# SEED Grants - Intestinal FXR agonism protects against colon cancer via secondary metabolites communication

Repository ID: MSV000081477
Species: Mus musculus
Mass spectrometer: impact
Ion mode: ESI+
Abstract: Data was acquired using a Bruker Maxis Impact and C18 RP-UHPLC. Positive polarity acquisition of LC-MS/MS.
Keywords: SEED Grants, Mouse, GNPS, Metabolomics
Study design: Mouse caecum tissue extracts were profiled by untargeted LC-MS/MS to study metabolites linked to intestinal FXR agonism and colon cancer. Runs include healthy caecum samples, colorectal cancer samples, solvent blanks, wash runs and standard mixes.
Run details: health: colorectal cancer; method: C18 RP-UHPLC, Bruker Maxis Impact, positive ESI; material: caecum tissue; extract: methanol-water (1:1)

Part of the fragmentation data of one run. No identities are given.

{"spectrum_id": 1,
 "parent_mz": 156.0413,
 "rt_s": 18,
 "peaks": [[110.0699, 1.00], [82.0663, 0.58], [112.1109, 0.47], [83.0702, 0.32], [95.0636, 0.31], [123.0545, 0.31], [149.0309, 0.30], [94.0423, 0.28], [84.0832, 0.28], [94.0664, 0.26]]}

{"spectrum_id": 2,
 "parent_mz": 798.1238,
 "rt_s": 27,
 "peaks": [[160.0750, 1.00], [622.0283, 0.14], [161.0780, 0.11], [177.0998, 0.06]]}

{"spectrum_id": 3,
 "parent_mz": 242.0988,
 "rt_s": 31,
 "peaks": [[127.0479, 1.00], [240.1016, 0.80], [110.0251, 0.30], [157.0633, 0.14], [168.0797, 0.13], [109.0397, 0.12], [196.1118, 0.09], [212.1081, 0.09], [128.0510, 0.08], [167.0724, 0.07]]}

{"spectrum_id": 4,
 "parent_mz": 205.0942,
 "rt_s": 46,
 "peaks": [[118.0649, 1.00], [143.0723, 0.67], [146.0600, 0.58], [144.0802, 0.35], [132.0801, 0.29], [117.0573, 0.23], [170.0602, 0.16], [130.0650, 0.15], [142.0647, 0.15], [115.0541, 0.14]]}

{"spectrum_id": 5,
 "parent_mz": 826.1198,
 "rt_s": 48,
 "peaks": [[622.0282, 1.00], [188.0697, 0.29], [623.0295, 0.13], [205.0957, 0.09], [189.0719, 0.04], [540.0034, 0.02], [146.0577, 0.02]]}

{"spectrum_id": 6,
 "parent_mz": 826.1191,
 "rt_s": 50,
 "peaks": [[622.0292, 1.00], [188.0696, 0.34], [623.0315, 0.12], [205.0965, 0.07], [189.0706, 0.03], [540.0019, 0.02], [624.0335, 0.02]]}

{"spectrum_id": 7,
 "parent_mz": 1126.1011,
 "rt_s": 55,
 "peaks": [[188.0694, 1.00], [922.0085, 0.31], [205.0980, 0.16], [189.0731, 0.14], [249.0632, 0.06], [315.0794, 0.06], [159.0986, 0.05], [227.0818, 0.05], [1016.6887, 0.05], [175.1161, 0.05]]}

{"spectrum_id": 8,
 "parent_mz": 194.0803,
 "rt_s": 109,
 "peaks": [[91.0559, 1.00], [92.0574, 0.27], [107.0542, 0.16], [135.0437, 0.14], [163.0391, 0.10], [84.9580, 0.09], [136.0444, 0.08], [133.0298, 0.07], [92.0241, 0.06], [125.0210, 0.06]]}

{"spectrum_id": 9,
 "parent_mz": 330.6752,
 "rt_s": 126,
 "peaks": [[149.0584, 1.00], [105.0347, 0.22], [254.1557, 0.13], [150.0630, 0.13], [120.0851, 0.10], [313.2057, 0.09], [112.0925, 0.09], [154.0594, 0.08], [319.1852, 0.08], [106.0408, 0.08]]}

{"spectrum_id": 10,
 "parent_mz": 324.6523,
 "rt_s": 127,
 "peaks": [[110.0714, 1.00], [228.1108, 0.26], [253.0943, 0.24], [136.0771, 0.22], [284.0988, 0.18], [181.1076, 0.16], [166.0585, 0.13], [301.1300, 0.11], [83.0630, 0.10], [122.0690, 0.10]]}

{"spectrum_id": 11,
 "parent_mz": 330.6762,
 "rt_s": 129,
 "peaks": [[149.0582, 1.00], [105.0333, 0.31], [120.0796, 0.09], [104.0561, 0.08], [195.1158, 0.07], [254.1569, 0.06], [182.1233, 0.05], [313.2012, 0.05], [123.0785, 0.05], [192.1148, 0.04]]}

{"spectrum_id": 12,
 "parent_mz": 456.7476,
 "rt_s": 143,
 "peaks": [[157.0970, 1.00], [185.0913, 0.74], [417.2215, 0.49], [199.1066, 0.45], [181.0969, 0.44], [252.1308, 0.40], [329.1569, 0.38], [346.1894, 0.36], [175.1167, 0.36], [312.1317, 0.33]]}

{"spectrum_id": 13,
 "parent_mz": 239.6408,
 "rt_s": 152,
 "peaks": [[120.0804, 1.00], [103.0541, 0.27], [186.1327, 0.20], [127.0866, 0.17], [214.1273, 0.17], [169.1078, 0.15], [112.0865, 0.15], [121.0842, 0.08], [155.0826, 0.05], [113.0691, 0.05]]}

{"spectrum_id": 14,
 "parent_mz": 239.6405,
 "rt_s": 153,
 "peaks": [[120.0806, 1.00], [103.0545, 0.29], [127.0857, 0.21], [186.1333, 0.19], [214.1278, 0.14], [169.1084, 0.12], [121.0859, 0.12], [112.0869, 0.10], [98.0593, 0.08], [113.0730, 0.06]]}

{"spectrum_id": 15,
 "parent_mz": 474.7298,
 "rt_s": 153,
 "peaks": [[331.2065, 1.00], [169.1082, 0.61], [197.1042, 0.56], [461.2477, 0.39], [143.1164, 0.31], [110.0703, 0.29], [268.1763, 0.29], [285.2070, 0.24], [439.2238, 0.23], [314.1801, 0.20]]}

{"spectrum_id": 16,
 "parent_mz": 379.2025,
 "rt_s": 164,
 "peaks": [[120.0810, 1.00], [116.0703, 0.99], [237.1348, 0.74], [112.0872, 0.42], [155.0822, 0.40], [274.1516, 0.40], [157.1076, 0.40], [195.1136, 0.39], [254.1604, 0.37], [371.2021, 0.33]]}

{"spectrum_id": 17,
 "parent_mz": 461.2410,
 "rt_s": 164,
 "peaks": [[120.0800, 1.00], [233.1626, 0.31], [445.2480, 0.29], [257.1593, 0.17], [370.1279, 0.12], [217.0847, 0.11], [121.0841, 0.11], [86.0967, 0.10], [158.0899, 0.09], [154.0526, 0.09]]}

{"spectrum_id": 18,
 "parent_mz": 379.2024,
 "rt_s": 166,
 "peaks": [[116.0707, 1.00], [120.0804, 0.82], [237.1336, 0.43], [209.1382, 0.38], [195.1111, 0.35], [274.1534, 0.34], [254.1607, 0.32], [203.1016, 0.29], [371.2084, 0.28], [112.0872, 0.27]]}

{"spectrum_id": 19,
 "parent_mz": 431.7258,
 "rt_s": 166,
 "peaks": [[159.1120, 1.00], [197.1272, 0.26], [175.1173, 0.26], [214.1540, 0.25], [114.0912, 0.16], [304.1636, 0.16], [169.1323, 0.16], [287.1338, 0.14], [196.1434, 0.14], [269.1222, 0.13]]}

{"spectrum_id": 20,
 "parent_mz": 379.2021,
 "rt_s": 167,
 "peaks": [[116.0702, 1.00], [120.0802, 0.91], [195.1125, 0.46], [237.1337, 0.43], [274.1531, 0.38], [209.1397, 0.34], [254.1597, 0.33], [112.0864, 0.31], [167.1164, 0.29], [252.1335, 0.26]]}

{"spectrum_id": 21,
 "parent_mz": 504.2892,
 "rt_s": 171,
 "peaks": [[504.2908, 1.00], [294.1926, 0.29], [155.1169, 0.22], [357.2222, 0.22], [141.1021, 0.20], [183.1203, 0.15], [180.0758, 0.12], [152.0821, 0.09], [252.1692, 0.08], [223.1151, 0.07]]}

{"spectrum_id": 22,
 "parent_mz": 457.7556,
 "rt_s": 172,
 "peaks": [[442.2368, 1.00], [425.2170, 0.29], [421.2098, 0.28], [370.2570, 0.24], [229.1173, 0.22], [443.2394, 0.21], [228.1312, 0.20], [183.1133, 0.20], [197.1026, 0.16], [299.2152, 0.15]]}

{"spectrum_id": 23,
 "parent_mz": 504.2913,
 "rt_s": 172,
 "peaks": [[504.2922, 1.00], [294.1924, 0.43], [357.2223, 0.28], [183.1184, 0.16], [152.0809, 0.14], [180.0763, 0.14], [141.1013, 0.13], [181.0934, 0.13], [295.1908, 0.11], [153.1002, 0.10]]}

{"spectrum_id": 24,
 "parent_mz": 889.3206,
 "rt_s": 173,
 "peaks": [[874.4257, 1.00], [849.3416, 0.66], [849.8442, 0.57], [875.4297, 0.42], [417.1247, 0.41], [246.1547, 0.29], [850.3441, 0.27], [824.2584, 0.24], [187.0706, 0.19], [302.0973, 0.18]]}

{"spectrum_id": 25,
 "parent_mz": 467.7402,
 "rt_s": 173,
 "peaks": [[129.1017, 1.00], [120.0800, 0.92], [189.0856, 0.66], [332.2289, 0.39], [173.1275, 0.33], [204.1320, 0.27], [171.0772, 0.24], [126.0563, 0.23], [84.0815, 0.23], [201.1225, 0.20]]}

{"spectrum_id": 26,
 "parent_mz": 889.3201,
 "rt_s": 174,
 "peaks": [[874.4261, 1.00], [849.3412, 0.55], [849.8427, 0.49], [417.1248, 0.46], [246.1553, 0.45], [875.4279, 0.40], [187.0703, 0.25], [302.0973, 0.24], [850.3447, 0.24], [824.2582, 0.20]]}

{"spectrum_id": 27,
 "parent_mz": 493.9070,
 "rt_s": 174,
 "peaks": [[445.2516, 1.00], [129.1019, 0.49], [175.1178, 0.37], [120.0795, 0.33], [189.0861, 0.25], [446.2512, 0.21], [158.0912, 0.21], [412.1819, 0.20], [388.2282, 0.20], [243.1426, 0.20]]}

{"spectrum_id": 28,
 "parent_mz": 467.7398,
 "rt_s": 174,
 "peaks": [[129.1015, 1.00], [120.0800, 0.68], [189.0860, 0.53], [204.1326, 0.35], [173.1272, 0.27], [126.0555, 0.26], [200.1394, 0.24], [171.0758, 0.21], [154.0496, 0.21], [332.2304, 0.20]]}

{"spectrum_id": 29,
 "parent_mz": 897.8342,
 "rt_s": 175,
 "peaks": [[860.3320, 1.00], [874.4245, 0.82], [849.3416, 0.66], [860.8358, 0.60], [849.8437, 0.50], [246.1539, 0.49], [417.1243, 0.37], [875.4266, 0.31], [861.3357, 0.27], [850.3412, 0.26]]}

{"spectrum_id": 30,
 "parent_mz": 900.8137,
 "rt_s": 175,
 "peaks": [[898.9182, 1.00], [860.3333, 0.30], [860.8358, 0.24], [246.1554, 0.21], [874.4266, 0.17], [861.3383, 0.13], [849.8427, 0.13], [849.3410, 0.12], [875.4285, 0.09], [417.1234, 0.09]]}

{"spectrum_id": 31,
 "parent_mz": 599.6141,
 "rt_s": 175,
 "peaks": [[445.2505, 1.00], [217.0806, 0.60], [189.0859, 0.53], [574.2939, 0.44], [120.0803, 0.43], [129.1019, 0.35], [171.0752, 0.33], [175.1180, 0.32], [446.2527, 0.22], [388.2284, 0.18]]}

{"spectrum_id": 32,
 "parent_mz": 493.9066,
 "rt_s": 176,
 "peaks": [[445.2501, 1.00], [120.0796, 0.63], [129.1016, 0.52], [175.1185, 0.44], [412.1804, 0.30], [243.1445, 0.24], [158.0916, 0.24], [186.1262, 0.22], [217.0810, 0.22], [388.2290, 0.21]]}

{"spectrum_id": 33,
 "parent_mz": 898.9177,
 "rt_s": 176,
 "peaks": [[898.9177, 1.00], [217.0814, 0.12], [661.3247, 0.08], [445.2506, 0.07], [790.8785, 0.07], [129.1013, 0.06], [318.1292, 0.05], [562.1971, 0.05], [791.3809, 0.05], [618.3216, 0.05]]}

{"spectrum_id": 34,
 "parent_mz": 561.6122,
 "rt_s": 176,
 "peaks": [[189.0857, 1.00], [129.1013, 0.51], [217.0788, 0.37], [171.0755, 0.27], [319.1986, 0.27], [120.0805, 0.22], [218.1502, 0.21], [147.1114, 0.21], [154.0490, 0.19], [102.0548, 0.15]]}

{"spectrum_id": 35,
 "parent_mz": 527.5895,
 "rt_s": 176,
 "peaks": [[249.1232, 1.00], [445.2529, 0.62], [175.1165, 0.51], [231.1112, 0.44], [120.0799, 0.42], [243.1465, 0.33], [129.1013, 0.30], [158.0886, 0.25], [388.2332, 0.23], [102.0550, 0.20]]}

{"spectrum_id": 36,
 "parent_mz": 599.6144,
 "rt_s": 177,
 "peaks": [[445.2512, 1.00], [189.0861, 0.60], [217.0812, 0.57], [120.0804, 0.47], [171.0754, 0.38], [574.2925, 0.38], [129.1019, 0.37], [175.1181, 0.31], [446.2521, 0.20], [243.1447, 0.18]]}

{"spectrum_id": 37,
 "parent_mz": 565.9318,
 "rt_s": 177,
 "peaks": [[445.2495, 1.00], [189.0860, 0.45], [120.0807, 0.37], [175.1179, 0.33], [129.1021, 0.31], [217.0804, 0.28], [144.0645, 0.26], [199.0703, 0.22], [388.2278, 0.19], [243.1437, 0.18]]}

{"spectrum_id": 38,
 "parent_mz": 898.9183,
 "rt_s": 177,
 "peaks": [[898.9183, 1.00], [217.0809, 0.10], [661.3252, 0.10], [318.1284, 0.08], [774.4060, 0.07], [129.1021, 0.07], [445.2531, 0.06], [175.1178, 0.05], [791.3784, 0.05], [244.1278, 0.05]]}

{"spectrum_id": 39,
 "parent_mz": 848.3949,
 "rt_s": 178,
 "peaks": [[848.3931, 1.00], [129.1008, 0.20], [661.3243, 0.14], [189.0870, 0.12], [244.1259, 0.10], [445.2536, 0.10], [175.1191, 0.10], [217.0809, 0.10], [618.3195, 0.10], [226.1187, 0.09]]}

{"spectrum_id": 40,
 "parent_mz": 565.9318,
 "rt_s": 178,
 "peaks": [[445.2509, 1.00], [189.0859, 0.68], [120.0809, 0.61], [175.1179, 0.53], [129.1018, 0.47], [217.0789, 0.36], [144.0636, 0.32], [446.2538, 0.29], [388.2304, 0.22], [243.1423, 0.21]]}

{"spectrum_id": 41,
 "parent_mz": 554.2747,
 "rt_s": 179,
 "peaks": [[120.0807, 1.00], [445.2518, 0.53], [187.0729, 0.37], [159.0754, 0.34], [262.1463, 0.31], [233.1646, 0.27], [175.1175, 0.26], [243.1457, 0.22], [334.1375, 0.19], [158.0910, 0.18]]}

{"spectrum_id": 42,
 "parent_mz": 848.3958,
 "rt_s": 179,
 "peaks": [[848.3926, 1.00], [807.3698, 0.70], [807.8680, 0.69], [244.1642, 0.38], [808.3652, 0.36], [129.0994, 0.24], [808.0056, 0.17], [217.0806, 0.17], [226.1199, 0.16], [839.4017, 0.13]]}

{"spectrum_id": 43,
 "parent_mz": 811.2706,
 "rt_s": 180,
 "peaks": [[718.3250, 1.00], [205.0817, 0.85], [629.2750, 0.53], [417.1229, 0.42], [187.0701, 0.38], [719.3293, 0.32], [695.2180, 0.30], [314.1341, 0.29], [401.1664, 0.27], [383.1552, 0.25]]}

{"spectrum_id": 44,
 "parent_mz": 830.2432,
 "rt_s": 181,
 "peaks": [[790.2649, 1.00], [790.7670, 0.66], [791.2668, 0.34], [718.3285, 0.24], [205.0812, 0.22], [793.2726, 0.21], [187.0706, 0.20], [417.1222, 0.19], [782.2819, 0.19], [159.0755, 0.17]]}

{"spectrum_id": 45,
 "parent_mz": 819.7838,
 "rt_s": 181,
 "peaks": [[718.3251, 1.00], [205.0803, 0.80], [187.0693, 0.43], [629.2773, 0.42], [417.1235, 0.39], [719.3287, 0.31], [695.2171, 0.29], [314.1350, 0.23], [580.1840, 0.23], [302.0986, 0.22]]}

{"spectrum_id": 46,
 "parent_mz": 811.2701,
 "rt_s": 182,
 "peaks": [[205.0812, 1.00], [718.3250, 0.95], [629.2780, 0.55], [187.0701, 0.45], [417.1244, 0.42], [719.3282, 0.36], [314.1353, 0.34], [695.2145, 0.29], [401.1664, 0.25], [346.0868, 0.22]]}

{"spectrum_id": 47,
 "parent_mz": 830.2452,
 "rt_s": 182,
 "peaks": [[790.2614, 1.00], [790.7622, 0.76], [791.2656, 0.36], [793.2688, 0.31], [205.0817, 0.29], [187.0687, 0.24], [824.2566, 0.22], [417.1279, 0.21], [718.3229, 0.18], [302.0972, 0.17]]}

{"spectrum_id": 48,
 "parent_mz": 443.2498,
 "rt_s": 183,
 "peaks": [[201.1223, 1.00], [229.1190, 0.38], [202.1243, 0.20], [116.0712, 0.16], [110.0695, 0.15], [140.0809, 0.11], [86.0971, 0.10], [230.0790, 0.10], [227.1091, 0.10], [262.1502, 0.08]]}

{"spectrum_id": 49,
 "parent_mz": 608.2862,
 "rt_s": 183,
 "peaks": [[445.2522, 1.00], [215.1010, 0.61], [175.1182, 0.61], [243.0971, 0.60], [120.0805, 0.59], [129.1006, 0.53], [199.0714, 0.47], [574.2921, 0.40], [446.2549, 0.29], [171.0772, 0.29]]}

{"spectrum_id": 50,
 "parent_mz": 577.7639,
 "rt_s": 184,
 "peaks": [[120.0810, 1.00], [217.0816, 0.90], [171.0745, 0.81], [189.0849, 0.74], [129.1024, 0.49], [244.1275, 0.45], [226.1184, 0.40], [129.0660, 0.28], [279.1686, 0.24], [132.1008, 0.24]]}

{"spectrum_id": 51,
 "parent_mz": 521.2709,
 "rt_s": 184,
 "peaks": [[129.1013, 1.00], [189.0864, 0.83], [417.2526, 0.64], [120.0806, 0.54], [173.1273, 0.41], [217.0822, 0.39], [459.2857, 0.24], [244.0915, 0.23], [226.0788, 0.22], [126.0540, 0.21]]}

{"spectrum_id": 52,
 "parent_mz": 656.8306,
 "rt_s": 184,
 "peaks": [[216.0967, 1.00], [329.1816, 0.37], [324.1563, 0.35], [105.0658, 0.29], [559.2849, 0.26], [199.0729, 0.23], [181.0583, 0.21], [333.1924, 0.18], [242.1495, 0.18], [217.0972, 0.17]]}

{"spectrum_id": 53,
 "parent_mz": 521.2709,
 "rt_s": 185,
 "peaks": [[129.1012, 1.00], [189.0851, 0.82], [120.0809, 0.71], [417.2562, 0.51], [126.0549, 0.50], [217.0838, 0.39], [154.0479, 0.26], [171.0754, 0.25], [186.1238, 0.24], [207.1127, 0.22]]}

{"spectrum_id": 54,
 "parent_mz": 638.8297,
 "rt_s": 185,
 "peaks": [[355.1241, 1.00], [426.1597, 0.54], [129.1019, 0.49], [338.0978, 0.44], [638.8301, 0.39], [327.1292, 0.32], [226.0812, 0.31], [332.2322, 0.31], [204.1338, 0.29], [504.3139, 0.24]]}

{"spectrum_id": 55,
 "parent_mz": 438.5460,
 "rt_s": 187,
 "peaks": [[110.0716, 1.00], [143.1163, 0.43], [334.1761, 0.20], [277.1345, 0.19], [253.0904, 0.19], [435.2054, 0.14], [235.1202, 0.13], [225.1003, 0.11], [367.2145, 0.11], [405.6829, 0.11]]}

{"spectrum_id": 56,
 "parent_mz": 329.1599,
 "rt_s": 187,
 "peaks": [[110.0721, 1.00], [149.0606, 0.25], [136.0741, 0.16], [253.0886, 0.13], [155.0902, 0.10], [105.0336, 0.09], [93.0468, 0.09], [277.1389, 0.09], [129.1005, 0.08], [316.1677, 0.08]]}

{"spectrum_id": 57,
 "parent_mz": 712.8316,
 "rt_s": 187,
 "peaks": [[175.1065, 1.00], [203.1015, 0.61], [289.1495, 0.54], [129.1024, 0.49], [505.2237, 0.46], [231.0966, 0.43], [660.2816, 0.38], [244.1281, 0.31], [232.1283, 0.31], [172.0699, 0.30]]}

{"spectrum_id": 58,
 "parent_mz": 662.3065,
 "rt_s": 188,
 "peaks": [[175.1063, 1.00], [129.1015, 0.92], [118.0861, 0.51], [217.0805, 0.51], [289.1487, 0.43], [412.1803, 0.36], [271.1396, 0.36], [120.0800, 0.36], [232.1268, 0.35], [559.2331, 0.34]]}

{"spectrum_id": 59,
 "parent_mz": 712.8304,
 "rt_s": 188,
 "peaks": [[175.1064, 1.00], [289.1487, 0.48], [129.1022, 0.40], [660.2839, 0.37], [203.1010, 0.37], [505.2231, 0.37], [118.0853, 0.34], [232.1265, 0.27], [231.0959, 0.25], [243.1451, 0.23]]}

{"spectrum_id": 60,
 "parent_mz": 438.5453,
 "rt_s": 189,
 "peaks": [[110.0716, 1.00], [143.1160, 0.49], [136.0733, 0.24], [253.0906, 0.21], [334.1704, 0.20], [435.2102, 0.16], [277.1388, 0.15], [435.7035, 0.15], [144.1211, 0.12], [86.0972, 0.10]]}
